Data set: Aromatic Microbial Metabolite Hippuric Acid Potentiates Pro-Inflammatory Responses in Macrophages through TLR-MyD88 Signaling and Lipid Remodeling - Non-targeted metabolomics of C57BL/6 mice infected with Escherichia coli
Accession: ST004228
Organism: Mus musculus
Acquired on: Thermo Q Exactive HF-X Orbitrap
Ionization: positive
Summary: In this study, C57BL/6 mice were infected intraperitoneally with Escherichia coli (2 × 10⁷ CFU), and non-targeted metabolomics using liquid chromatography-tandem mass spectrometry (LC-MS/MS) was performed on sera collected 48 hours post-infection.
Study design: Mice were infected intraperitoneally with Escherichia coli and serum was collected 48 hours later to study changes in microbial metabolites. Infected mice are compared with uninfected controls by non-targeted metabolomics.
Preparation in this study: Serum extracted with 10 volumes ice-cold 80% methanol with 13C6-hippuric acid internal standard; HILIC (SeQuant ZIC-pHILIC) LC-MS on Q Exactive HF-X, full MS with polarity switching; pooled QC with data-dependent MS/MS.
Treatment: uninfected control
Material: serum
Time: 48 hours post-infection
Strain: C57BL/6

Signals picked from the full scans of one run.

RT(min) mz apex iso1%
17.11 212.0989 1.1e6 -
17.11 396.8878 3.5e5 -
17.13 122.0815 6.6e6 -
17.15 212.0896 5.6e5 -
17.17 129.0913 3.1e5 -
17.17 176.9671 3.1e5 -
17.23 302.9762 2.8e5 -
17.26 88.0760 4.8e6 -
17.30 152.1285 2.6e6 -
17.36 173.0813 6.4e5 -
17.38 59.0607 2.0e6 3
17.38 144.0659 3.2e5 -
17.40 122.0815 6.4e6 -
17.40 91.0545 1.3e6 -
17.44 214.0913 3.2e6 -
17.47 123.0848 2.8e5 -
17.49 61.0400 1.7e6 -
17.51 176.9676 3.1e5 -
17.53 212.0903 6.3e5 -
17.59 122.0815 6.6e6 -
17.59 172.1336 2.1e6 -
17.61 212.0902 6.2e5 -
17.64 88.0760 4.6e6 -
17.64 61.0400 1.6e6 -
17.70 123.0407 1.2e6 -
17.72 416.8739 2.5e5 -
17.72 574.8277 2.5e5 -
17.74 114.0917 4.4e6 -
17.74 217.9983 1.4e6 -
17.76 152.1285 2.6e6 -
17.76 374.9178 2.4e6 -
17.76 217.1076 2.0e6 -
17.76 102.0553 2.9e5 -
17.78 91.0545 1.2e6 -
17.80 212.0928 1.4e6 -
17.85 158.9611 7.5e5 -
17.85 195.0017 2.6e5 -
17.87 212.0900 6.9e5 -
17.91 172.1336 2.0e6 -
17.91 212.0989 1.2e6 -
